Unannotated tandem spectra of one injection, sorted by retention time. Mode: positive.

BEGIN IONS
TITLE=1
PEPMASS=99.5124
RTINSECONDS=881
87.003 207
88.003 332
88.022 64
89.001 57
91.008 30
96.008 333
97.010 999
98.009 185
END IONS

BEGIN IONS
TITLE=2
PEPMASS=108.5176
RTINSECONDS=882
77.999 125
86.006 141
87.003 999
88.004 98
90.007 36
90.948 27
95.010 50
95.030 22
96.010 871
97.007 146
98.014 223
99.015 96
99.951 66
102.947 27
104.021 25
105.011 46
106.013 22
107.010 36
END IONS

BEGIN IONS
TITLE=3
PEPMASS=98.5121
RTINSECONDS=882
82.015 49
86.007 52
87.004 999
88.006 120
91.930 65
96.009 671
97.009 362
END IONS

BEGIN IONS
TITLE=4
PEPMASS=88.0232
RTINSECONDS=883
77.997 920
82.995 657
86.006 710
88.024 999
END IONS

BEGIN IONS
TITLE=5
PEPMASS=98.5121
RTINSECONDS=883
74.950 35
77.999 82
87.005 965
87.113 51
88.005 155
95.011 44
95.983 72
96.010 999
97.009 494
END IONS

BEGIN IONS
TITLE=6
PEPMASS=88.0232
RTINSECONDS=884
77.001 349
84.016 460
86.005 999
END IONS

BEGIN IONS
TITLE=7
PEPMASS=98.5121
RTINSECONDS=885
87.004 912
88.005 83
88.024 61
90.979 36
95.011 54
96.009 999
96.068 24
96.898 27
97.011 55
END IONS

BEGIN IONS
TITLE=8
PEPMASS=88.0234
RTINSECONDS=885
77.740 261
80.936 123
84.413 346
86.008 999
86.506 477
END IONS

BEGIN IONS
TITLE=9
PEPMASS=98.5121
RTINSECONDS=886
86.005 50
87.004 916
88.952 49
89.011 26
90.010 31
90.949 60
95.012 99
96.010 999
96.065 23
97.010 71
END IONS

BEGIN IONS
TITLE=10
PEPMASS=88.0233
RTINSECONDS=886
77.986 126
77.999 679
86.006 999
END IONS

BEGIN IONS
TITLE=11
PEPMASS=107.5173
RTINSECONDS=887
82.000 212
86.007 999
86.993 149
87.006 408
88.929 109
93.021 184
95.011 666
96.011 207
97.011 144
97.954 98
98.946 126
99.013 224
103.956 80
104.017 356
END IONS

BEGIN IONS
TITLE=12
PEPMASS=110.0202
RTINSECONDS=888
77.999 51
86.006 78
87.004 999
90.947 21
95.010 39
96.009 809
97.011 27
98.014 87
99.013 335
100.012 29
104.018 28
105.014 108
106.016 38
108.016 36
110.020 51
END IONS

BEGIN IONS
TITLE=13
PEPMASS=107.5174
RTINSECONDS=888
86.006 999
87.006 457
87.027 125
93.019 115
95.011 256
95.096 151
96.010 381
98.009 361
END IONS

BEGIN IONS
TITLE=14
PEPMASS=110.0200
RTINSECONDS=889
77.998 62
86.006 49
87.004 999
88.005 26
95.011 49
96.009 784
97.010 42
98.014 110
99.013 245
99.948 25
105.015 87
106.015 36
107.018 20
108.018 40
110.020 39
END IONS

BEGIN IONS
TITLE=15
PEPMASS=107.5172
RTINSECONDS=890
86.005 999
87.003 364
88.952 223
90.947 110
93.023 557
95.012 876
96.010 219
98.014 337
104.018 175
END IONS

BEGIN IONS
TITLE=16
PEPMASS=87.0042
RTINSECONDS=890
85.003 316
87.005 999
END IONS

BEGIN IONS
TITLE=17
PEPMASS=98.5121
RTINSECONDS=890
77.998 57
86.974 25
87.004 803
90.948 43
95.010 74
96.009 999
97.010 63
END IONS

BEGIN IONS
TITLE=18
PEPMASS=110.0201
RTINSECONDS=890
77.999 57
86.007 76
87.004 999
90.948 31
95.011 40
96.009 669
97.010 46
98.015 112
99.013 271
99.948 31
105.015 74
106.016 43
107.019 24
108.020 48
110.020 35
END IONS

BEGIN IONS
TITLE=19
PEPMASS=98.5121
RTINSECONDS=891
77.999 20
86.007 105
87.004 999
90.004 25
90.947 74
95.010 60
96.009 911
97.011 44
END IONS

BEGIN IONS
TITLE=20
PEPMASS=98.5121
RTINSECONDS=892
77.998 25
86.005 57
87.004 999
88.011 25
88.879 20
90.009 29
90.948 52
95.011 84
96.009 932
97.010 73
END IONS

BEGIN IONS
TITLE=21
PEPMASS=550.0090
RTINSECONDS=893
90.947 22
95.007 24
113.965 29
115.960 141
117.958 38
131.976 31
133.970 228
151.981 82
166.032 27
175.990 37
184.948 26
229.923 32
236.962 40
245.937 29
246.925 25
247.932 66
266.926 21
319.933 26
321.924 44
341.928 26
370.988 21
470.940 21
509.346 35
525.991 73
526.494 62
526.995 999
527.412 24
527.499 309
527.995 117
528.990 30
536.994 51
537.514 27
537.995 27
538.499 147
539.009 41
539.503 34
END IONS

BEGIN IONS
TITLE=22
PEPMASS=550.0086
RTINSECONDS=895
115.958 123
133.970 70
151.980 26
236.962 24
395.472 21
470.982 21
509.799 26
519.513 22
525.955 21
525.995 57
526.500 110
526.994 999
527.491 207
527.996 81
528.234 20
528.514 21
528.996 51
536.995 73
537.504 40
538.500 88
539.008 56
539.494 23
543.958 29
END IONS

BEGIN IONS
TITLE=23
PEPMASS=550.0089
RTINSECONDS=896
95.011 60
113.961 52
115.960 362
117.959 47
133.972 155
151.982 116
175.991 61
186.952 35
208.969 34
230.923 30
247.933 59
250.914 36
265.937 50
289.949 30
321.927 51
340.798 33
350.137 32
377.687 32
397.729 32
433.949 43
453.940 55
473.846 38
477.924 30
493.254 30
523.951 38
525.989 90
526.510 139
526.921 36
526.991 999
527.500 382
527.989 91
536.993 97
537.515 44
537.998 97
538.509 75
538.998 106
END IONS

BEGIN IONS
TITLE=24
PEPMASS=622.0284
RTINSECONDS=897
147.954 36
182.967 32
184.968 41
185.947 36
206.966 38
212.916 55
227.986 31
232.917 29
243.939 40
245.939 112
247.943 54
254.927 36
269.935 70
274.933 43
285.950 39
287.949 83
288.945 58
289.966 30
290.924 86
309.951 46
311.943 37
327.965 54
331.963 43
334.045 36
349.962 70
351.965 90
352.948 48
393.971 85
396.951 38
411.986 34
413.983 36
415.972 34
478.000 52
540.014 34
558.023 46
622.029 999
END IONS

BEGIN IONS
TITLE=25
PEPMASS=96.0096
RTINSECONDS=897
85.008 98
86.008 165
87.003 999
90.948 125
94.015 401
96.011 598
END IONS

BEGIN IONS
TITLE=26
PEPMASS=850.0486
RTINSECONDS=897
154.993 51
160.909 49
162.919 44
173.009 46
175.982 104
178.936 51
245.935 102
246.922 126
248.909 48
254.973 71
267.002 54
268.092 44
299.938 61
319.924 88
357.958 54
359.945 65
363.939 46
391.907 48
411.950 46
431.946 68
445.260 51
451.952 174
488.127 53
543.960 155
563.966 143
584.980 46
675.974 111
676.980 80
687.892 65
693.988 58
695.975 82
807.994 999
808.953 46
808.989 88
809.048 48
850.050 585
END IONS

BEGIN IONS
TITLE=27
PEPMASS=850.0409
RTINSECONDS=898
112.051 48
175.990 81
183.945 46
216.954 43
245.926 83
246.927 61
257.945 41
299.927 46
304.918 41
308.809 51
320.937 88
340.938 40
348.980 43
359.957 75
408.988 40
411.938 68
431.935 91
451.879 52
451.959 65
470.947 38
484.972 49
523.953 46
532.682 48
543.966 101
563.970 95
635.976 38
655.986 171
675.929 48
675.975 128
676.978 61
741.710 43
781.821 40
807.872 66
808.004 999
809.012 244
850.048 911
END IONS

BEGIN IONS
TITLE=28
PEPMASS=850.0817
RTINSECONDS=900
100.003 62
189.987 58
234.915 74
235.979 68
245.946 76
246.918 108
302.899 46
319.934 100
328.964 54
357.950 48
431.948 118
441.003 58
443.148 46
472.935 66
476.785 50
524.814 46
527.148 64
543.954 76
552.017 68
563.971 58
583.984 74
655.969 182
656.017 82
675.979 364
676.978 80
678.001 58
693.999 160
695.987 74
696.979 46
730.071 92
774.936 60
790.974 50
807.900 72
808.003 999
809.006 190
810.955 68
END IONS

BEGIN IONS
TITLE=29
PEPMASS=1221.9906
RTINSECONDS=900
282.885 55
320.790 101
337.149 111
410.827 91
425.785 101
600.822 71
763.654 101
792.935 146
844.862 55
852.958 91
872.947 91
877.951 55
878.999 106
966.109 166
1041.441 252
1079.059 116
1097.007 96
1157.750 81
1221.996 999
END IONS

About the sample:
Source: Mus musculus
Instrument: Bruker impact HD (Q-TOF)
Study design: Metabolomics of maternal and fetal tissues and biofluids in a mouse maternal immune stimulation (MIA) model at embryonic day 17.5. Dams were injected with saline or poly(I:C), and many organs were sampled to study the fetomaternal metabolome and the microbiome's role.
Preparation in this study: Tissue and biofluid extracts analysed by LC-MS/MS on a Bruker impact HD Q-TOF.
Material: maternal small intestine
Treatment: poly(I:C) (maternal immune stimulation)
Time: embryonic day 17.5
Title: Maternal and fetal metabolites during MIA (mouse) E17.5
